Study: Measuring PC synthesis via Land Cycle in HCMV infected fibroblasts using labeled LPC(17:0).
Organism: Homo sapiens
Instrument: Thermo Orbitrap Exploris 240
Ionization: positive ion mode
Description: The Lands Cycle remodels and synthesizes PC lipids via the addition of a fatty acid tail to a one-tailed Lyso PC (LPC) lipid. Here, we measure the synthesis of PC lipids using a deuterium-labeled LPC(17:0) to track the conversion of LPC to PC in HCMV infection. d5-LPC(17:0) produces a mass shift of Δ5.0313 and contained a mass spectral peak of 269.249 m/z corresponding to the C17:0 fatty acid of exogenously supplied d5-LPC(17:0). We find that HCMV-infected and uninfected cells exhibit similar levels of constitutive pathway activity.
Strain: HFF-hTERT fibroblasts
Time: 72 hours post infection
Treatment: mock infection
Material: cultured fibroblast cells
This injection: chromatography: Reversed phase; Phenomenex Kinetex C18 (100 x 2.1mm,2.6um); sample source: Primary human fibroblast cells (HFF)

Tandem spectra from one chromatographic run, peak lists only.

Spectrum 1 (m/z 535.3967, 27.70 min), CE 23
67.0219 : 33
81.0427 : 29
122.9851 : 36
159.1269 : 41
209.1165 : 42
228.9719 : 34
299.0607 : 47
307.7299 : 32
360.9644 : 36
393.0428 : 36
535.3961 : 1000

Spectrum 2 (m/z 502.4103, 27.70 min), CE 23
66.9270 : 248
89.0055 : 283
175.2287 : 262
280.7290 : 242
281.0517 : 437
299.0619 : 1000
300.0615 : 400
323.0868 : 250
333.1039 : 243
356.7250 : 243
359.0297 : 269
401.9796 : 245
415.0364 : 823
415.1686 : 291
489.4156 : 315

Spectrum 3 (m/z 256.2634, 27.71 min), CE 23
256.2631 : 1000

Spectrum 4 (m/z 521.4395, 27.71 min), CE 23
56.0780 : 839
89.9413 : 812
89.9950 : 796
125.1068 : 1000
136.8402 : 860
167.8740 : 927
185.1915 : 760
303.2173 : 812
339.2530 : 848
368.3111 : 929
395.1158 : 853

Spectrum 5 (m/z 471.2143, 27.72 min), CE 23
54.0584 : 37
68.8804 : 39
167.8505 : 40
169.8550 : 37
180.8858 : 42
228.9598 : 37
228.9717 : 48
359.4459 : 42
471.2144 : 1000

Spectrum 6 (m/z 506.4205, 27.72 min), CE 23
58.0570 : 385
76.0811 : 485
106.1044 : 389
203.0711 : 378
228.9565 : 425
228.9699 : 1000
258.8545 : 404
297.8199 : 427

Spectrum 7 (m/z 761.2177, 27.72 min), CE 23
88.9782 : 227
107.9671 : 144
167.0555 : 160
184.0732 : 1000
201.0136 : 133
202.0893 : 198
228.9697 : 119
283.0495 : 147
283.2636 : 129
299.0616 : 272
301.0571 : 139
355.0712 : 134
361.0259 : 171
418.0312 : 135
430.0890 : 183
432.0865 : 155
486.2285 : 129
504.1085 : 133

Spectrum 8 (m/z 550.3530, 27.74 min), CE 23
64.9341 : 840
66.9163 : 980
88.9778 : 860
471.8549 : 1000

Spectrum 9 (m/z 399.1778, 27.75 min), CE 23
116.1069 : 14
134.1176 : 19
180.9277 : 7
205.8849 : 6
228.9686 : 8
349.6629 : 7
380.3520 : 12
381.3570 : 8
399.1775 : 1000

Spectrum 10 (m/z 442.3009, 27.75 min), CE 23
228.9665 : 102
332.3789 : 46
345.4286 : 42
360.1413 : 50
424.1797 : 55
442.3004 : 1000

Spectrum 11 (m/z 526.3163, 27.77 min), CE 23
82.0981 : 161
134.8916 : 163
202.0776 : 1000
210.1511 : 177
228.9681 : 182
266.1753 : 207
294.8661 : 190
327.2018 : 192
441.2263 : 208

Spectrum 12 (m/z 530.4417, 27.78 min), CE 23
92.0178 : 138
103.1263 : 176
202.0780 : 1000
203.0822 : 171
228.9624 : 254
261.8941 : 148
336.6881 : 169
412.0063 : 173
485.9633 : 149
519.3324 : 184

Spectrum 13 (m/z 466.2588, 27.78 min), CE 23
202.0781 : 1000
251.0542 : 152
363.9265 : 172
403.9924 : 161

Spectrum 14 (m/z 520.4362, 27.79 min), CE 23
133.9792 : 130
160.1070 : 153
196.0243 : 123
202.0775 : 1000
203.0818 : 150
228.9633 : 298
257.9123 : 130
326.7785 : 127
356.6946 : 153
399.9736 : 140

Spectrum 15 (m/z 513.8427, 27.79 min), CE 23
89.0601 : 289
101.0225 : 217
202.0777 : 1000
203.0823 : 321
228.9612 : 351
229.0368 : 220
236.9915 : 207
262.7560 : 218
387.2762 : 188

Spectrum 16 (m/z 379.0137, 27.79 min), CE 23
62.0740 : 124
62.5277 : 131
94.7108 : 131
99.7967 : 151
202.0782 : 1000
224.6095 : 130

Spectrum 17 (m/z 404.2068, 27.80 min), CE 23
65.0901 : 484
165.1322 : 564
171.9924 : 503
192.0409 : 608
202.0893 : 1000
235.2641 : 528
267.9613 : 507
271.0638 : 524

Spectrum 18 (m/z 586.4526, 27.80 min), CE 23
65.0258 : 698
202.8272 : 809
210.0788 : 760
228.9625 : 1000
255.8083 : 716
586.4477 : 900

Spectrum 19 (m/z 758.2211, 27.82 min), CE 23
149.0450 : 162
184.0733 : 82
202.0892 : 85
221.0845 : 176
223.0633 : 57
225.0434 : 105
239.0955 : 219
281.0507 : 482
295.1030 : 90
299.0616 : 1000
299.0817 : 79
341.0187 : 159
355.0703 : 421
359.0284 : 395
415.0368 : 491
429.0885 : 630
503.1071 : 658
758.2199 : 83

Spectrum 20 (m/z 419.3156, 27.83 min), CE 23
86.9400 : 557
124.1012 : 574
143.8341 : 554
187.9996 : 657
333.3303 : 605
351.3873 : 671
363.1723 : 1000
373.2939 : 604

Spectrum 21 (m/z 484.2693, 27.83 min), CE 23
63.9063 : 158
64.9620 : 160
88.9783 : 180
228.9647 : 191
264.8970 : 193
280.9565 : 168
292.9286 : 153
388.3628 : 141
449.0767 : 157
484.2753 : 1000

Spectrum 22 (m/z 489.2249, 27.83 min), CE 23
187.8519 : 30
228.9695 : 24
388.9394 : 28
399.9940 : 25
433.2490 : 37
463.7805 : 25
489.2252 : 1000

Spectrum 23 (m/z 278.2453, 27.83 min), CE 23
77.9362 : 239
95.0067 : 292
102.0204 : 286
174.7857 : 237
187.2085 : 243
196.1246 : 251
224.7445 : 258
278.2457 : 1000

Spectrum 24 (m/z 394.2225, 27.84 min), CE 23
64.9654 : 696
68.0257 : 808
93.9666 : 732
115.0828 : 796
129.0825 : 723
158.1624 : 787
198.9766 : 854
228.9678 : 1000
242.0412 : 749
318.7940 : 861

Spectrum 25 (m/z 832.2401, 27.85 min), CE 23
88.9783 : 71
145.9801 : 67
187.0654 : 61
221.0852 : 158
225.0434 : 81
239.0949 : 196
281.0524 : 125
299.0613 : 430
355.0698 : 1000
359.0286 : 111
381.4278 : 71
415.0377 : 166
429.0887 : 205
482.2150 : 69

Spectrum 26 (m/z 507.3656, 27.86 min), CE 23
174.8054 : 17
476.7908 : 16
507.3651 : 1000

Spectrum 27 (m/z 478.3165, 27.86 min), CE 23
89.0624 : 924
173.9562 : 821
178.1663 : 740
216.9209 : 857
219.0110 : 804
281.7057 : 991
298.9213 : 1000
401.4178 : 951

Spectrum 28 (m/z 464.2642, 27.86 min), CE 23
89.0775 : 475
137.0350 : 569
146.9505 : 481
146.9588 : 524
202.0894 : 1000
383.8095 : 513

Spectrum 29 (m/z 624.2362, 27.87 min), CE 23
92.8883 : 516
112.8761 : 535
142.9281 : 533
228.9647 : 1000
517.1552 : 555

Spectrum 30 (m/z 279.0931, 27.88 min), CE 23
149.0235 : 105
167.0075 : 59
203.0186 : 65
279.0933 : 1000

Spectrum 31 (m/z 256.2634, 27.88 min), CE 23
256.2631 : 1000

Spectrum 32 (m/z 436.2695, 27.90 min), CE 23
56.0255 : 728
59.0450 : 634
141.0756 : 706
201.9266 : 624
228.9683 : 1000

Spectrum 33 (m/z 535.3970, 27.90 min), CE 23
65.0361 : 75
76.0011 : 63
135.9313 : 63
175.8559 : 59
299.0634 : 62
300.8640 : 62
535.3973 : 1000

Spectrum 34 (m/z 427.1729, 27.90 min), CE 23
91.0968 : 78
132.8697 : 83
145.1628 : 80
398.2276 : 77
427.1722 : 1000

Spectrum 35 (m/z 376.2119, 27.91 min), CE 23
88.9783 : 1000
119.8897 : 595
131.0596 : 584
187.0054 : 521
228.9624 : 760
234.1875 : 642
269.8039 : 598
328.3545 : 684
332.9907 : 548
344.7207 : 529
376.2094 : 724

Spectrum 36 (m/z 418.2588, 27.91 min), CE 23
77.9510 : 703
88.9783 : 968
204.9006 : 724
228.9682 : 919
240.9380 : 1000
310.9659 : 809

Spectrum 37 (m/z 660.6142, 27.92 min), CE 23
71.0116 : 872
74.0690 : 792
85.0477 : 797
110.8929 : 981
165.8620 : 884
205.0615 : 938
559.9567 : 1000
627.5397 : 846

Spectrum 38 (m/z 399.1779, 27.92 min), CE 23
88.9444 : 9
152.8965 : 10
154.9639 : 9
164.0558 : 10
181.1032 : 12
228.9616 : 13
244.0515 : 11
320.6838 : 10
399.1776 : 1000

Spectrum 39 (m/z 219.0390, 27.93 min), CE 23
88.9781 : 104
149.1248 : 67
200.7959 : 73
202.0893 : 114
219.0385 : 1000

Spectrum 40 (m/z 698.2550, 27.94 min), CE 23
140.0722 : 596
167.0411 : 569
208.9081 : 560
228.9590 : 784
228.9717 : 822
295.1034 : 1000
372.4007 : 573
436.2399 : 577
503.1035 : 620

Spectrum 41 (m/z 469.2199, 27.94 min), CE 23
63.9741 : 156
99.9456 : 173
103.1256 : 163
158.8267 : 209
178.2185 : 184
202.0894 : 334
203.1510 : 155
221.1977 : 217
228.9674 : 268
340.8776 : 217
389.1873 : 173
469.2194 : 1000

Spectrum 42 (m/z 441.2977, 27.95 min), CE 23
112.1454 : 98
228.9658 : 100
241.1658 : 92
299.9128 : 96
343.1814 : 116
429.1158 : 105
429.5235 : 101
441.2966 : 1000

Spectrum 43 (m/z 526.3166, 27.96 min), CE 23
88.9783 : 578
139.8479 : 494
146.1907 : 616
228.9671 : 1000
307.6944 : 546

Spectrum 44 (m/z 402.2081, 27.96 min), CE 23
131.0163 : 468
162.0491 : 452
202.0894 : 1000
210.1776 : 472
245.8489 : 484
303.7574 : 445

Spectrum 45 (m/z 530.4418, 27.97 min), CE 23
62.0924 : 773
62.9223 : 767
70.9256 : 883
218.9155 : 750
228.9710 : 1000
243.2434 : 684
460.8604 : 736

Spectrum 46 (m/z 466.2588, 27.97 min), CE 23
174.8928 : 868
195.7818 : 897
272.2946 : 887
424.2446 : 1000

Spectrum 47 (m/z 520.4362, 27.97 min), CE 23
88.9783 : 1000
132.9939 : 618
203.1003 : 578
212.9860 : 577
233.1943 : 529

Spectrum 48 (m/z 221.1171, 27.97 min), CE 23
90.9768 : 173
189.0332 : 57
213.2379 : 63
221.1172 : 1000

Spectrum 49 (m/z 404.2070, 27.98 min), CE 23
53.9937 : 1000
107.0950 : 720
141.0838 : 874
227.1594 : 864
268.0130 : 891

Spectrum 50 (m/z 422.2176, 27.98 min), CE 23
54.9314 : 237
144.0311 : 235
154.1049 : 252
228.9664 : 401
363.7908 : 1000
381.7998 : 480

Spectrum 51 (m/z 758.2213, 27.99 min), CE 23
149.0448 : 103
167.0553 : 94
184.0727 : 62
221.0848 : 138
225.0432 : 97
228.9640 : 78
239.0950 : 255
281.0505 : 410
295.1033 : 103
299.0615 : 1000
355.0698 : 529
359.0282 : 482
415.0362 : 483
429.0875 : 633
432.7142 : 61
503.1075 : 719
514.9594 : 62
563.0704 : 59

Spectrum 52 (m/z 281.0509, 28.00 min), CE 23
190.1508 : 475
202.0894 : 830
281.0512 : 1000

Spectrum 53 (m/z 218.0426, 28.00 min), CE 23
90.9041 : 122
202.0894 : 191
218.0428 : 1000

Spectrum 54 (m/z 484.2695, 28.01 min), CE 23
313.1801 : 357
372.1566 : 330
484.2760 : 1000

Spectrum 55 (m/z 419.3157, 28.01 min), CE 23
52.9662 : 625
53.0212 : 462
55.0106 : 494
88.9782 : 669
146.0920 : 483
202.0893 : 1000
228.9604 : 750

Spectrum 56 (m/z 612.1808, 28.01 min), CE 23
132.0558 : 180
202.0772 : 1000
239.8589 : 177
243.1344 : 205
313.0312 : 144
356.0691 : 347
357.0648 : 262
358.0677 : 302
472.0231 : 167

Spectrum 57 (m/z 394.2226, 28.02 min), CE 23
57.9273 : 203
71.1054 : 172
79.0994 : 193
202.0776 : 1000
228.9665 : 306

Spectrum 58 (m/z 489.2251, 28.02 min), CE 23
54.0531 : 44
56.0651 : 52
60.0885 : 46
143.1863 : 52
151.9341 : 43
179.8036 : 49
180.0768 : 60
202.0774 : 265
203.0831 : 47
483.0682 : 51
483.1123 : 50
489.2256 : 1000

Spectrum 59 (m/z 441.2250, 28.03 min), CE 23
62.9025 : 32
149.9030 : 27
194.9016 : 33
202.0779 : 130
214.9648 : 26
216.1078 : 25
228.9633 : 80
258.2356 : 28
277.0028 : 30
385.6527 : 27
441.2243 : 1000

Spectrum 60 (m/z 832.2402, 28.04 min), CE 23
97.0774 : 71
149.0447 : 71
202.0777 : 332
221.0847 : 149
228.9599 : 68
228.9723 : 77
239.0947 : 152
249.0112 : 66
281.0508 : 138
299.0618 : 135
325.8723 : 63
345.3338 : 70
355.0701 : 1000
415.0359 : 76
429.0888 : 116
503.1086 : 122
538.7358 : 76
556.0068 : 72

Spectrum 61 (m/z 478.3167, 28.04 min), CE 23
87.0852 : 158
88.0508 : 176
88.9782 : 179
154.1563 : 171
202.0777 : 1000
228.9639 : 168

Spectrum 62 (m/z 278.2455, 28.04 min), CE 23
67.9533 : 127
107.0715 : 125
202.0774 : 1000
218.8027 : 127

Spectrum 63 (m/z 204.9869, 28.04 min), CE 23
87.9809 : 110
90.0668 : 107
177.1992 : 101
202.0780 : 571
203.0835 : 138
204.9868 : 1000

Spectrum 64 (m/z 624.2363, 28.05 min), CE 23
88.9783 : 258
202.0775 : 1000
228.9683 : 380
310.9316 : 203
394.3912 : 197
467.9837 : 215

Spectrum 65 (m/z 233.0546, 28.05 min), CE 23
88.9783 : 161
129.0166 : 89
202.0778 : 583
203.0828 : 107
233.0547 : 1000

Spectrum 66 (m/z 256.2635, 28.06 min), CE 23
256.2633 : 1000

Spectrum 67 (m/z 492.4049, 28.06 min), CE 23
73.9547 : 812
74.9185 : 894
79.9407 : 1000
301.7302 : 969
304.8818 : 895
335.3630 : 833

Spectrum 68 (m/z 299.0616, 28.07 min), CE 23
54.0347 : 593
225.1281 : 1000
281.0511 : 932
299.0621 : 773

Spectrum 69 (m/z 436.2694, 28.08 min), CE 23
50.3917 : 785
53.4472 : 1000
59.2494 : 812
83.5378 : 846
86.4008 : 813
88.9780 : 923
93.6093 : 691
127.6652 : 696
165.8771 : 773
264.4702 : 797
381.2833 : 777

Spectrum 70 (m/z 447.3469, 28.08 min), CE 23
104.0415 : 405
202.8464 : 492
208.0781 : 379
228.9645 : 1000
429.1471 : 982

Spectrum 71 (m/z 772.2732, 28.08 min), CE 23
80.9481 : 1000
120.1416 : 750
186.0496 : 714
258.0006 : 825
264.0102 : 760
264.9925 : 741
272.8169 : 755
300.1526 : 858
346.8389 : 942
380.9216 : 801
425.6509 : 703

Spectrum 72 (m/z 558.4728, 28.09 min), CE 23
228.9639 : 998
314.8980 : 952
315.7391 : 929
340.1224 : 1000
429.6664 : 987

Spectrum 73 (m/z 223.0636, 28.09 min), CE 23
59.9122 : 173
96.8530 : 168
223.0636 : 1000

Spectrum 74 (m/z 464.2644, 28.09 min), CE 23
177.1525 : 898
181.0658 : 1000
197.9213 : 888
203.1511 : 877
270.8392 : 930
292.0125 : 854
315.9521 : 796
395.3289 : 833
